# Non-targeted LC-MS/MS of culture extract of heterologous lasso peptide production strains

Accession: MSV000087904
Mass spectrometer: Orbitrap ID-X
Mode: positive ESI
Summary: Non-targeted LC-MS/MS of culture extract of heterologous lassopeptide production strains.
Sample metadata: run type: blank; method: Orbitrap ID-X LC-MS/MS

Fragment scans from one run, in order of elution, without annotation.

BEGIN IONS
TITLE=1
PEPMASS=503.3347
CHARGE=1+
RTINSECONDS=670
89.060 100
97.872 11
133.086 39
END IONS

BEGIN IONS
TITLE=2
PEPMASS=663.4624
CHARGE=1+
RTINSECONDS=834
89.059 1
133.086 1
327.077 1
383.140 8
439.203 19
495.264 39
522.455 2
551.327 19
607.390 12
663.463 100
END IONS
